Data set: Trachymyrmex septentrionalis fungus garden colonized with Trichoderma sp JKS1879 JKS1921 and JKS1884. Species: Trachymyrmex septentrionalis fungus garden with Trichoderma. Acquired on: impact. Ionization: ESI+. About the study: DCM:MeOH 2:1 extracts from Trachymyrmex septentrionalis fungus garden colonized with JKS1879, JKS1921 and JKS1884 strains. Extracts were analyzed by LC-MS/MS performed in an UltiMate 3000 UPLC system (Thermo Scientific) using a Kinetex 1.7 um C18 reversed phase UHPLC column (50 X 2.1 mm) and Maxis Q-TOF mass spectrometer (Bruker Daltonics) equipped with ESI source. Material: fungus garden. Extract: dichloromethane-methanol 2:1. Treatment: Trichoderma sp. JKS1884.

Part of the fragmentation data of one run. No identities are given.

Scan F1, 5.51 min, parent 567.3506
101.0768 <0.226>; 142.0894 <0.157>; 169.1357 <0.091>; 173.1293 <0.132>; 183.1507 <0.181>; 197.1292 <0.175>; 211.1452 <0.317>; 214.1603 <0.110>; 227.1018 <0.093>; 242.1483 <0.101>; 268.2260 <0.116>; 270.1446 <1.000>; 271.1468 <0.149>; 282.1801 <0.126>; 310.2152 <0.182>; 324.2278 <0.223>; 369.2148 <0.143>; 383.2236 <0.149>.

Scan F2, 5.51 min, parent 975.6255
142.0900 <0.051>; 211.1463 <0.067>; 242.1478 <0.046>; 270.1454 <0.786>; 271.1474 <0.133>; 318.2997 <0.183>; 324.2307 <0.111>; 369.2124 <0.064>; 383.2278 <0.808>; 384.2305 <0.197>; 409.2803 <0.120>; 454.3009 <0.043>; 482.2970 <1.000>; 483.2961 <0.298>; 484.2946 <0.043>; 567.3494 <0.832>; 568.3563 <0.211>; 569.3467 <0.053>.

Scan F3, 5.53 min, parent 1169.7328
256.1371 <0.007>; 318.3015 <0.039>; 319.2995 <0.008>; 369.2160 <0.006>; 370.2110 <0.008>; 385.1852 <0.008>; 409.2893 <0.006>; 441.2458 <0.006>; 454.2722 <0.007>; 468.2809 <0.013>; 553.3292 <0.013>; 554.3280 <0.009>; 555.3380 <0.006>; 567.3573 <0.007>; 581.3212 <0.006>; 622.0272 <0.015>; 1167.7100 <0.013>; 1169.7312 <1.000>.

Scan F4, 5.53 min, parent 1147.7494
242.1138 <0.108>; 341.1823 <0.202>; 355.1961 <0.141>; 369.2129 <0.138>; 395.2649 <0.094>; 409.2824 <0.121>; 440.2494 <0.476>; 441.2527 <0.109>; 454.2669 <0.313>; 455.2570 <0.120>; 468.2794 <0.287>; 525.3019 <1.000>; 526.3058 <0.266>; 539.3175 <0.579>; 540.3204 <0.180>; 553.3340 <0.488>; 554.3357 <0.204>; 595.4152 <0.096>.

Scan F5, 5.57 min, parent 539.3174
101.0760 <0.161>; 114.0596 <0.105>; 131.0848 <0.064>; 183.1524 <0.083>; 197.1288 <0.062>; 211.1466 <0.093>; 214.1213 <0.118>; 214.1563 <0.044>; 242.1136 <1.000>; 243.1162 <0.121>; 256.1300 <0.059>; 270.1439 <0.112>; 310.1718 <0.025>; 324.2302 <0.026>; 327.2012 <0.063>; 355.1958 <0.197>; 356.2000 <0.043>; 454.2625 <0.035>.

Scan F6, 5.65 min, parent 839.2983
241.0086 <0.051>; 271.1286 <0.070>; 337.1512 <0.206>; 338.1548 <0.038>; 363.0795 <0.028>; 384.1451 <0.026>; 384.2124 <0.059>; 431.1422 <1.000>; 432.1452 <0.224>; 433.1394 <0.094>; 469.2654 <0.037>.

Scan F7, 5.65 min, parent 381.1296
157.0688 <0.112>; 163.0823 <0.044>; 170.1929 <0.830>; 200.0954 <0.039>; 209.1313 <0.037>; 213.0194 <0.037>; 213.1361 <0.079>; 218.0799 <0.034>; 219.1404 <0.035>; 227.1629 <0.039>; 248.1581 <0.036>; 262.1221 <0.034>; 279.0297 <0.035>; 293.1907 <0.066>; 335.1975 <0.045>; 366.3747 <0.036>; 379.2078 <0.039>; 381.1317 <1.000>.

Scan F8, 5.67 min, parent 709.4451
201.1609 <0.245>; 256.1292 <0.729>; 257.1166 <0.169>; 271.1290 <0.672>; 284.1592 <0.316>; 310.2116 <0.137>; 324.2264 <0.379>; 355.1963 <0.446>; 369.2114 <1.000>; 370.2037 <0.332>; 384.2112 <0.547>; 395.2633 <0.210>; 409.2792 <0.621>; 410.2862 <0.160>; 440.2498 <0.318>; 454.2654 <0.212>; 455.2502 <0.192>; 469.2661 <0.395>.

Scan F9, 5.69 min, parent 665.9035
142.0886 <0.103>; 183.1519 <0.092>; 211.1460 <0.149>; 268.1654 <0.207>; 271.1287 <1.000>; 272.1326 <0.149>; 284.1597 <0.175>; 324.2268 <0.245>; 325.2285 <0.073>; 353.2159 <0.275>; 356.2164 <0.091>; 369.2135 <0.221>; 370.2055 <0.085>; 384.2114 <0.687>; 385.2129 <0.169>; 409.2798 <0.136>; 469.2644 <0.501>; 470.2651 <0.128>.

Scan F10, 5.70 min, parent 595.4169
169.1354 <0.151>; 183.1509 <0.600>; 184.1523 <0.088>; 187.1460 <0.217>; 197.1293 <0.562>; 198.1336 <0.071>; 201.1606 <0.254>; 211.1446 <1.000>; 212.1494 <0.148>; 255.1709 <0.104>; 310.2113 <0.753>; 311.2158 <0.139>; 323.2440 <0.083>; 324.2270 <0.903>; 325.2275 <0.121>; 353.1632 <0.079>; 395.2647 <0.216>; 409.2805 <0.299>.

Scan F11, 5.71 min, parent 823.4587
142.0904 <0.118>; 256.1296 <0.138>; 257.1139 <0.583>; 268.1681 <0.096>; 270.1445 <0.165>; 271.1298 <1.000>; 272.1295 <0.133>; 284.1586 <0.133>; 342.2000 <0.139>; 353.2158 <0.077>; 369.2120 <0.298>; 370.1962 <0.959>; 371.2011 <0.194>; 384.2118 <0.306>; 385.2149 <0.075>; 455.2479 <0.500>; 456.2523 <0.167>; 469.2652 <0.182>.

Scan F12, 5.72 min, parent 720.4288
201.1601 <0.313>; 215.1774 <0.220>; 256.1312 <0.238>; 257.1129 <0.408>; 270.1449 <0.334>; 271.1289 <0.540>; 284.1601 <0.200>; 324.2285 <0.234>; 356.1815 <0.242>; 369.2118 <0.622>; 370.1980 <1.000>; 371.2007 <0.194>; 383.2290 <0.207>; 384.2138 <0.206>; 409.2810 <0.298>; 441.2349 <0.200>; 455.2500 <0.874>; 617.3989 <0.469>.

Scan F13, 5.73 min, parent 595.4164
169.1351 <0.281>; 183.1511 <0.120>; 197.1297 <0.975>; 198.1348 <0.093>; 201.1608 <0.296>; 202.1634 <0.055>; 211.1447 <0.227>; 242.1145 <0.142>; 270.1446 <0.117>; 310.2123 <1.000>; 311.2172 <0.212>; 324.2269 <0.180>; 355.1947 <0.088>; 367.2676 <0.063>; 395.2637 <0.336>; 396.2666 <0.103>; 593.3554 <0.118>; 593.8523 <0.123>.

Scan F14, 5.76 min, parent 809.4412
128.0741 <0.073>; 256.1297 <0.036>; 257.1136 <0.836>; 258.1167 <0.111>; 266.1513 <0.042>; 270.1445 <0.029>; 284.1614 <0.147>; 285.1646 <0.028>; 328.1859 <0.139>; 355.1947 <0.024>; 356.1803 <1.000>; 357.1848 <0.190>; 358.1863 <0.031>; 369.2128 <0.182>; 370.2056 <0.071>; 441.2329 <0.533>; 442.2362 <0.116>; 455.2516 <0.034>.

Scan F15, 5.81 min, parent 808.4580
101.0761 <0.043>; 128.0754 <0.058>; 228.1344 <0.044>; 256.1298 <1.000>; 257.1164 <0.203>; 268.1667 <0.033>; 271.1285 <0.037>; 284.1591 <0.056>; 313.1838 <0.035>; 327.2033 <0.062>; 355.1972 <0.861>; 356.1944 <0.160>; 369.2117 <0.185>; 370.1982 <0.093>; 440.2484 <0.487>; 441.2493 <0.153>; 454.2637 <0.081>; 455.2518 <0.050>.

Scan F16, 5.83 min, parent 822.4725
101.0756 <0.033>; 128.0747 <0.058>; 228.1370 <0.026>; 256.1295 <1.000>; 257.1259 <0.152>; 266.1479 <0.030>; 270.1445 <0.044>; 271.1285 <0.095>; 284.1606 <0.072>; 327.2026 <0.039>; 341.2165 <0.087>; 369.2121 <0.881>; 370.2096 <0.208>; 371.2055 <0.031>; 384.2129 <0.066>; 454.2637 <0.500>; 455.2622 <0.126>; 469.2627 <0.046>.

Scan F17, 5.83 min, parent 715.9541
201.1610 <0.140>; 256.1297 <0.691>; 257.1312 <0.090>; 271.1292 <0.178>; 284.1605 <0.187>; 324.2274 <0.233>; 341.2170 <0.082>; 355.1963 <0.109>; 369.2127 <1.000>; 370.2138 <0.216>; 384.2128 <0.151>; 409.2800 <0.406>; 410.2835 <0.086>; 440.2484 <0.079>; 454.2654 <0.453>; 455.2676 <0.134>; 469.2651 <0.125>; 692.4363 <0.108>.

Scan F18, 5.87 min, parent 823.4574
142.0899 <0.098>; 185.0937 <0.036>; 256.1300 <0.047>; 257.1140 <0.083>; 266.1498 <0.053>; 270.1458 <0.033>; 271.1288 <0.945>; 272.1332 <0.120>; 284.1606 <0.166>; 285.1635 <0.032>; 314.1712 <0.047>; 342.2013 <0.108>; 356.1802 <0.053>; 369.2122 <0.234>; 370.1968 <1.000>; 371.1993 <0.190>; 455.2488 <0.623>; 456.2509 <0.155>.

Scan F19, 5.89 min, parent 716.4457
201.1609 <0.331>; 257.1136 <0.661>; 271.1289 <0.680>; 284.1603 <0.310>; 310.2118 <0.168>; 324.2274 <0.364>; 356.1808 <0.208>; 369.2122 <0.852>; 370.1974 <1.000>; 371.2005 <0.200>; 384.2122 <0.372>; 395.2643 <0.286>; 409.2796 <0.635>; 441.2324 <0.180>; 455.2489 <0.820>; 456.2515 <0.203>; 469.2645 <0.357>; 692.4345 <0.158>.

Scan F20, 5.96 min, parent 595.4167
169.1362 <0.283>; 183.1508 <0.264>; 187.1440 <0.080>; 197.1298 <0.802>; 198.1323 <0.098>; 201.1609 <0.422>; 211.1450 <0.529>; 212.1485 <0.084>; 270.1443 <0.225>; 309.2286 <0.060>; 310.2116 <1.000>; 311.2149 <0.208>; 324.2262 <0.383>; 325.2299 <0.085>; 383.2261 <0.062>; 395.2640 <0.283>; 396.2661 <0.091>; 409.2793 <0.132>.

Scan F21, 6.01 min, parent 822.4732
142.0896 <0.107>; 256.1292 <1.000>; 257.1148 <0.238>; 268.1641 <0.079>; 270.1451 <0.698>; 271.1300 <0.505>; 272.1339 <0.080>; 284.1600 <0.144>; 327.2020 <0.091>; 369.2113 <0.827>; 370.1978 <0.468>; 371.2009 <0.078>; 383.2271 <0.423>; 384.2159 <0.278>; 454.2647 <0.401>; 455.2542 <0.302>; 468.2816 <0.231>; 469.2670 <0.211>.

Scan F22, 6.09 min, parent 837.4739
101.0760 <0.038>; 142.0895 <0.088>; 242.1504 <0.051>; 256.1300 <0.032>; 270.1446 <1.000>; 271.1370 <0.191>; 272.1400 <0.026>; 284.1606 <0.065>; 327.2019 <0.065>; 355.2330 <0.054>; 369.2118 <0.109>; 370.2112 <0.029>; 383.2270 <0.787>; 384.2230 <0.231>; 385.2217 <0.037>; 468.2796 <0.550>; 469.2757 <0.196>; 470.2746 <0.039>.

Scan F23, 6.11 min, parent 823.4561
102.0601 <0.043>; 128.0735 <0.068>; 257.1133 <1.000>; 258.1169 <0.122>; 266.1498 <0.047>; 270.1432 <0.025>; 271.1274 <0.032>; 284.1609 <0.143>; 285.1640 <0.023>; 342.2013 <0.164>; 343.2046 <0.031>; 369.2130 <0.185>; 370.1974 <0.983>; 371.2000 <0.187>; 372.2051 <0.027>; 455.2497 <0.598>; 456.2542 <0.155>; 457.2565 <0.025>.

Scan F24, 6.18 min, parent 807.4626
102.0603 <0.038>; 128.0742 <0.082>; 169.0993 <0.069>; 257.1131 <1.000>; 258.1161 <0.124>; 268.1651 <0.196>; 270.1443 <0.115>; 271.1308 <0.039>; 342.2009 <0.185>; 343.2045 <0.031>; 353.2168 <0.163>; 354.2200 <0.031>; 369.2118 <0.107>; 370.1956 <0.929>; 371.1987 <0.187>; 454.2647 <0.059>; 455.2485 <0.572>; 456.2514 <0.145>.

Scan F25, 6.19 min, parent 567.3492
101.0763 <0.172>; 114.0956 <0.083>; 142.0895 <0.202>; 196.1459 <0.020>; 197.1303 <0.028>; 214.1566 <0.094>; 242.1512 <0.092>; 256.1283 <0.040>; 270.1444 <1.000>; 271.1469 <0.137>; 323.2071 <0.021>; 341.2136 <0.037>; 355.2300 <0.022>; 383.2264 <0.220>; 384.2299 <0.052>; 482.2989 <0.043>.

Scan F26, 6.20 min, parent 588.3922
142.0889 <0.142>; 183.1508 <0.247>; 201.1606 <0.578>; 211.1445 <0.596>; 215.1755 <0.220>; 256.1290 <0.305>; 270.1446 <1.000>; 271.1470 <0.150>; 310.2113 <0.161>; 324.2270 <0.860>; 325.2293 <0.179>; 369.2124 <0.235>; 383.2269 <0.634>; 384.2299 <0.147>; 409.2789 <0.549>; 410.2822 <0.156>; 482.2959 <0.448>; 567.3486 <0.136>.

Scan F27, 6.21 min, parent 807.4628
128.0735 <0.112>; 169.0983 <0.090>; 256.1294 <0.627>; 257.1138 <0.978>; 258.1165 <0.126>; 268.1645 <0.220>; 269.1677 <0.047>; 270.1456 <0.093>; 271.1301 <0.108>; 342.2010 <0.175>; 353.2170 <0.186>; 369.2108 <0.618>; 370.1969 <1.000>; 371.1990 <0.198>; 384.2117 <0.071>; 454.2637 <0.403>; 455.2501 <0.600>; 456.2521 <0.151>.

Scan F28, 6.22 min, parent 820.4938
142.0898 <0.108>; 242.1499 <0.057>; 256.1298 <0.167>; 257.1150 <0.095>; 268.1680 <0.082>; 270.1454 <1.000>; 271.1442 <0.154>; 327.2025 <0.071>; 353.2171 <0.066>; 355.2358 <0.054>; 369.2117 <0.160>; 370.2014 <0.072>; 383.2290 <0.652>; 384.2239 <0.129>; 454.2636 <0.094>; 455.2528 <0.058>; 468.2815 <0.378>; 469.2781 <0.112>.

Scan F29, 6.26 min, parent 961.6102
128.0743 <0.028>; 211.1442 <0.025>; 256.1292 <0.570>; 257.1315 <0.085>; 298.2128 <0.024>; 324.2276 <0.093>; 341.2158 <0.065>; 369.2119 <0.806>; 370.2142 <0.165>; 371.2188 <0.025>; 409.2790 <0.102>; 426.2717 <0.021>; 468.2803 <1.000>; 469.2823 <0.268>; 470.2861 <0.047>; 553.3337 <0.699>; 554.3367 <0.203>; 555.3405 <0.039>.

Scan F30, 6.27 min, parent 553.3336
100.0799 <0.020>; 101.0769 <0.122>; 128.0750 <0.131>; 197.1299 <0.025>; 214.1566 <0.060>; 228.1364 <0.038>; 242.1518 <0.045>; 256.1294 <1.000>; 257.1330 <0.122>; 341.2166 <0.041>; 369.2123 <0.218>; 370.2127 <0.042>; 468.2792 <0.041>.

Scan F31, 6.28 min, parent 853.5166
256.1296 <0.280>; 296.1960 <0.258>; 355.1970 <0.605>; 381.2482 <0.372>; 384.2124 <0.289>; 440.2496 <0.799>; 441.2534 <0.193>; 454.2648 <0.280>; 469.2654 <0.420>; 509.3068 <0.222>; 537.2475 <0.160>; 612.4070 <1.000>; 613.4091 <0.328>; 626.4221 <0.247>; 653.3615 <0.493>; 654.3657 <0.210>; 724.3984 <0.230>; 809.4502 <0.361>.

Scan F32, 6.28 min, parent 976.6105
256.1268 <0.109>; 270.1445 <0.143>; 271.1286 <0.490>; 324.2263 <0.226>; 353.2162 <0.164>; 369.2133 <0.200>; 383.2286 <0.158>; 384.2111 <0.806>; 385.2147 <0.168>; 409.2785 <0.292>; 468.2785 <0.136>; 482.2956 <0.193>; 483.2802 <1.000>; 484.2814 <0.275>; 567.3466 <0.139>; 568.3333 <0.650>; 569.3367 <0.179>; 761.4921 <0.096>.

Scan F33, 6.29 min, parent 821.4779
102.0604 <0.033>; 142.0893 <0.112>; 169.0992 <0.058>; 257.1133 <0.047>; 268.1661 <0.188>; 270.1451 <0.030>; 271.1291 <1.000>; 272.1324 <0.135>; 328.1856 <0.031>; 353.2171 <0.159>; 354.2196 <0.032>; 356.2175 <0.113>; 370.1964 <0.050>; 384.2117 <0.817>; 385.2150 <0.169>; 455.2485 <0.034>; 469.2644 <0.539>; 470.2669 <0.139>.

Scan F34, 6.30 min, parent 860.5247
256.1299 <0.137>; 296.1966 <0.142>; 355.1971 <0.347>; 381.2495 <0.229>; 440.2496 <0.671>; 441.2521 <0.174>; 442.2638 <0.147>; 509.3077 <0.141>; 568.3096 <0.137>; 612.4082 <1.000>; 613.4110 <0.333>; 666.4194 <0.094>; 667.3783 <0.637>; 668.3823 <0.232>; 738.4171 <0.200>; 739.4200 <0.087>; 823.4703 <0.282>; 824.4743 <0.130>.

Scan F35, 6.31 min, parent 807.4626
102.0607 <0.046>; 142.0891 <0.114>; 169.0990 <0.080>; 256.1286 <0.157>; 257.1143 <0.130>; 268.1654 <0.253>; 271.1285 <0.986>; 272.1306 <0.122>; 342.2008 <0.106>; 353.2162 <0.171>; 354.2198 <0.039>; 356.1803 <0.069>; 369.2133 <0.152>; 370.1960 <1.000>; 371.1982 <0.210>; 454.2654 <0.076>; 455.2491 <0.507>; 456.2527 <0.115>.

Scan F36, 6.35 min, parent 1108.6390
256.1295 <0.092>; 355.1964 <0.367>; 356.1984 <0.072>; 440.2487 <1.000>; 441.2537 <0.233>; 442.2566 <0.057>; 454.2633 <0.076>; 568.3081 <0.202>; 569.3104 <0.053>; 667.3776 <0.836>; 668.3829 <0.315>; 669.3885 <0.065>; 738.4142 <0.358>; 739.4204 <0.139>; 823.4706 <0.321>; 824.4771 <0.161>; 910.5021 <0.067>; 1108.6484 <0.064>.

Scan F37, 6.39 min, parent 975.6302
142.0892 <0.064>; 256.1309 <0.067>; 268.1652 <0.108>; 270.1451 <0.688>; 271.1481 <0.106>; 324.2281 <0.153>; 353.2179 <0.246>; 369.2122 <0.123>; 383.2280 <0.807>; 384.2309 <0.171>; 409.2810 <0.211>; 482.2964 <1.000>; 483.2997 <0.298>; 567.3495 <0.731>; 568.3522 <0.260>; 676.4376 <0.058>; 761.4930 <0.121>; 762.4981 <0.053>.

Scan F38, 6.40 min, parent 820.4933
142.0888 <0.080>; 169.0992 <0.053>; 242.1491 <0.053>; 256.1298 <0.172>; 257.1150 <0.121>; 268.1665 <0.107>; 270.1448 <1.000>; 271.1313 <0.207>; 327.2012 <0.067>; 353.2182 <0.072>; 369.2134 <0.136>; 370.1982 <0.153>; 383.2277 <0.697>; 384.2225 <0.210>; 454.2664 <0.066>; 455.2490 <0.109>; 468.2802 <0.417>; 469.2761 <0.153>.

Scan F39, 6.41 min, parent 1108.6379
256.1304 <0.197>; 355.1976 <0.583>; 356.1980 <0.125>; 440.2494 <0.876>; 441.2506 <0.273>; 454.2655 <0.587>; 455.2637 <0.145>; 568.3101 <0.173>; 582.3251 <0.099>; 667.3776 <1.000>; 668.3780 <0.373>; 738.4143 <0.565>; 739.4147 <0.235>; 823.4692 <0.660>; 824.4695 <0.284>; 825.4745 <0.096>; 910.5056 <0.098>; 1108.6389 <0.196>.

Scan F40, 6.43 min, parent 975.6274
211.1449 <0.089>; 256.1295 <0.382>; 270.1447 <0.404>; 271.1298 <0.314>; 324.2266 <0.217>; 367.1781 <0.131>; 369.2119 <0.510>; 370.2121 <0.102>; 383.2270 <0.409>; 384.2128 <0.661>; 385.2167 <0.143>; 409.2791 <0.292>; 482.2964 <0.981>; 483.2828 <1.000>; 484.2878 <0.205>; 567.3476 <0.707>; 568.3352 <0.699>; 569.3400 <0.171>.

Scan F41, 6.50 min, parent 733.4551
142.0894 <0.092>; 184.0747 <0.065>; 215.1767 <0.389>; 268.1661 <0.075>; 271.1289 <0.924>; 272.1330 <0.112>; 353.2177 <0.176>; 356.2172 <0.132>; 370.1955 <0.079>; 384.2115 <0.994>; 385.2145 <0.200>; 409.2798 <0.114>; 455.2480 <0.087>; 469.2639 <1.000>; 470.2674 <0.274>; 645.4301 <0.824>; 646.4333 <0.317>; 647.4362 <0.066>.

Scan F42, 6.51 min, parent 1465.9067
468.2859 <0.006>; 469.2659 <0.014>; 741.4429 <0.008>; 741.9391 <0.009>; 821.4785 <0.009>; 822.4882 <0.005>; 1463.4189 <0.006>; 1463.8917 <0.006>; 1464.3887 <0.005>; 1465.9100 <1.000>.

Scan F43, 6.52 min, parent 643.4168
165.0567 <0.031>; 180.1127 <0.053>; 197.1651 <0.031>; 208.1068 <0.039>; 221.1153 <0.032>; 225.1602 <0.069>; 233.1145 <0.093>; 247.1312 <0.249>; 248.1315 <0.039>; 276.1334 <0.036>; 310.2108 <0.112>; 311.2126 <0.037>; 331.1830 <0.041>; 333.2029 <1.000>; 334.2068 <0.184>; 335.2104 <0.026>; 367.1790 <0.045>; 395.2639 <0.041>.

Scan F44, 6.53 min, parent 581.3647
101.0763 <0.121>; 114.0951 <0.065>; 142.0893 <0.163>; 185.0946 <0.026>; 211.1465 <0.023>; 214.1565 <0.077>; 242.1506 <0.100>; 256.1295 <0.022>; 270.1448 <1.000>; 271.1476 <0.132>; 296.1973 <0.025>; 355.2325 <0.056>; 383.2280 <0.223>; 384.2300 <0.051>; 496.3149 <0.034>.

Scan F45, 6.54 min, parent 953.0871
282.1822 <0.058>; 355.1979 <0.173>; 374.2361 <0.057>; 395.2651 <0.051>; 440.2495 <0.271>; 441.2505 <0.067>; 523.3240 <0.065>; 568.3081 <0.049>; 651.3791 <0.049>; 653.3636 <0.161>; 654.3618 <0.079>; 738.4161 <0.326>; 739.4180 <0.110>; 768.4985 <1.000>; 769.5038 <0.440>; 770.5036 <0.126>; 851.4995 <0.112>; 852.5060 <0.052>.

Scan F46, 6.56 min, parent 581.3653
101.0759 <0.213>; 128.0738 <0.135>; 142.0885 <0.231>; 183.1510 <0.210>; 185.0944 <0.260>; 199.1083 <0.161>; 211.1432 <0.396>; 214.1539 <0.121>; 228.1335 <0.137>; 256.1310 <0.331>; 270.1446 <1.000>; 271.1469 <0.172>; 296.1967 <0.437>; 327.2041 <0.114>; 355.1995 <0.153>; 369.2119 <0.115>; 381.2494 <0.162>; 383.2281 <0.151>.

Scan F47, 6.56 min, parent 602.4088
142.0896 <0.085>; 183.1511 <0.192>; 211.1453 <0.497>; 212.1484 <0.073>; 215.1762 <0.704>; 216.1806 <0.068>; 270.1445 <1.000>; 271.1463 <0.173>; 324.2265 <0.710>; 325.2318 <0.167>; 338.2410 <0.080>; 383.2270 <0.549>; 384.2308 <0.153>; 409.2800 <0.439>; 410.2815 <0.103>; 496.3123 <0.250>; 497.3130 <0.099>; 581.3671 <0.081>.

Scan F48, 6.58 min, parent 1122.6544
256.1294 <0.082>; 355.1973 <0.278>; 356.1991 <0.054>; 369.2111 <0.062>; 454.2647 <1.000>; 455.2682 <0.258>; 582.3239 <0.171>; 583.3269 <0.049>; 681.3933 <0.741>; 682.3957 <0.284>; 683.3975 <0.064>; 752.4306 <0.323>; 753.4343 <0.125>; 837.4842 <0.379>; 838.4875 <0.184>; 839.4895 <0.047>; 924.5178 <0.080>; 1122.6580 <0.107>.

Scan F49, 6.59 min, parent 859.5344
256.1295 <0.189>; 296.1958 <0.218>; 355.1963 <0.471>; 381.2478 <0.358>; 426.2691 <0.207>; 440.2482 <0.808>; 441.2519 <0.197>; 454.2649 <0.188>; 509.3068 <0.200>; 568.3078 <0.146>; 612.4072 <0.140>; 626.4217 <1.000>; 627.4250 <0.358>; 650.4233 <0.125>; 667.3766 <0.663>; 668.3787 <0.249>; 738.4150 <0.210>; 823.4684 <0.269>.

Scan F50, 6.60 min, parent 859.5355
256.1290 <0.227>; 296.1966 <0.218>; 355.1963 <0.512>; 381.2485 <0.346>; 426.2698 <0.167>; 440.2491 <0.467>; 441.2527 <0.131>; 454.2654 <0.494>; 455.2683 <0.115>; 509.3074 <0.196>; 626.4222 <1.000>; 627.4262 <0.355>; 650.4231 <0.118>; 667.3771 <0.579>; 668.3805 <0.201>; 738.4161 <0.211>; 823.4690 <0.243>; 824.4710 <0.125>.

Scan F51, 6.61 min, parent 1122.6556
256.1284 <0.083>; 341.1794 <0.127>; 355.1969 <0.274>; 369.2101 <0.146>; 454.2653 <1.000>; 455.2690 <0.256>; 468.2800 <0.167>; 582.3228 <0.155>; 667.3740 <0.171>; 681.3937 <0.661>; 682.3931 <0.276>; 683.4020 <0.076>; 752.4307 <0.403>; 753.4327 <0.163>; 837.4865 <0.445>; 838.4899 <0.201>; 924.5226 <0.069>; 1122.6605 <0.094>.

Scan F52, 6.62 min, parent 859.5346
256.1298 <0.227>; 296.1968 <0.258>; 355.1967 <0.573>; 356.1997 <0.111>; 381.2495 <0.380>; 426.2704 <0.154>; 440.2497 <0.200>; 454.2652 <0.793>; 455.2679 <0.217>; 509.3075 <0.197>; 626.4228 <1.000>; 627.4255 <0.343>; 650.4234 <0.110>; 667.3779 <0.484>; 668.3785 <0.178>; 738.4153 <0.203>; 823.4688 <0.266>; 824.4701 <0.116>.

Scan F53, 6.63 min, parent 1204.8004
270.1455 <0.025>; 271.1298 <0.045>; 324.2271 <0.032>; 384.2129 <0.177>; 385.2145 <0.043>; 409.2797 <0.155>; 410.2811 <0.051>; 482.2957 <0.035>; 497.2964 <0.421>; 498.2987 <0.110>; 567.3501 <0.094>; 568.3468 <0.049>; 581.3647 <0.068>; 582.3495 <1.000>; 583.3521 <0.312>; 584.3542 <0.064>; 990.6306 <0.098>; 991.6288 <0.059>.

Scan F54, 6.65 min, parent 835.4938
102.0600 <0.045>; 142.0885 <0.097>; 169.0988 <0.052>; 243.1332 <0.030>; 270.1465 <0.036>; 271.1288 <1.000>; 272.1318 <0.136>; 282.1805 <0.166>; 328.1862 <0.036>; 356.2174 <0.116>; 357.2164 <0.031>; 367.2335 <0.130>; 384.2121 <0.689>; 385.2152 <0.140>; 398.2275 <0.045>; 469.2654 <0.410>; 470.2675 <0.122>; 483.2773 <0.038>.

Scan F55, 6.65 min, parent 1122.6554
256.1284 <0.136>; 355.1961 <0.147>; 369.2128 <0.273>; 370.2135 <0.080>; 440.2482 <0.208>; 454.2655 <1.000>; 455.2679 <0.264>; 468.2800 <0.122>; 582.3217 <0.224>; 667.3772 <0.159>; 681.3928 <0.741>; 682.3979 <0.336>; 752.4318 <0.350>; 753.4327 <0.192>; 837.4831 <0.407>; 838.4884 <0.176>; 924.5228 <0.073>; 1122.6552 <0.113>.

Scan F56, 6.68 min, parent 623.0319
183.1503 <0.206>; 211.1449 <0.492>; 296.1958 <0.454>; 324.2277 <0.268>; 331.9546 <0.092>; 351.9578 <0.086>; 381.2492 <0.193>; 393.9703 <0.215>; 409.2779 <0.095>; 413.9769 <0.144>; 415.9700 <0.135>; 455.9862 <0.195>; 475.9919 <0.232>; 477.9890 <0.389>; 540.0051 <1.000>; 541.0086 <0.107>; 558.0159 <0.305>; 623.0327 <0.961>.

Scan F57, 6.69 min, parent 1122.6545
270.1452 <0.134>; 369.2122 <0.390>; 370.2149 <0.089>; 454.2646 <1.000>; 455.2681 <0.267>; 468.2821 <0.057>; 582.3232 <0.204>; 583.3275 <0.061>; 681.3925 <0.939>; 682.3960 <0.395>; 683.3993 <0.079>; 752.4304 <0.400>; 753.4313 <0.199>; 837.4837 <0.458>; 838.4850 <0.218>; 924.5165 <0.092>; 1019.5882 <0.056>; 1122.6552 <0.101>.

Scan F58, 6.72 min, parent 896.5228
134.0462 <0.129>; 369.2110 <0.564>; 377.3203 <0.232>; 454.2638 <0.346>; 455.2669 <0.175>; 468.2784 <0.330>; 469.2859 <0.171>; 544.3683 <0.484>; 545.3634 <0.179>; 626.4200 <0.198>; 634.3854 <0.209>; 648.4026 <0.417>; 649.4055 <0.186>; 681.3932 <0.359>; 682.3967 <0.242>; 893.5099 <0.133>; 894.5189 <0.132>; 896.5258 <1.000>.

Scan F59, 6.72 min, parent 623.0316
183.1500 <0.083>; 211.1456 <0.197>; 296.1965 <0.202>; 324.2272 <0.153>; 331.9537 <0.116>; 351.9599 <0.077>; 381.2487 <0.067>; 393.9706 <0.192>; 409.2809 <0.064>; 413.9761 <0.135>; 415.9702 <0.131>; 455.9862 <0.186>; 475.9932 <0.207>; 477.9881 <0.355>; 540.0058 <0.918>; 541.0056 <0.123>; 558.0170 <0.285>; 623.0317 <1.000>.

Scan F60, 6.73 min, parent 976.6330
270.1464 <0.011>; 324.2284 <0.010>; 353.2171 <0.025>; 368.2545 <0.009>; 383.2272 <0.014>; 384.2155 <0.010>; 409.2854 <0.017>; 482.2963 <0.021>; 483.2997 <0.011>; 496.3168 <0.013>; 567.3543 <0.017>; 730.4855 <0.129>; 731.4880 <0.043>; 732.4855 <0.011>; 761.4987 <0.016>; 762.4949 <0.009>; 916.6152 <0.019>; 976.6341 <1.000>.
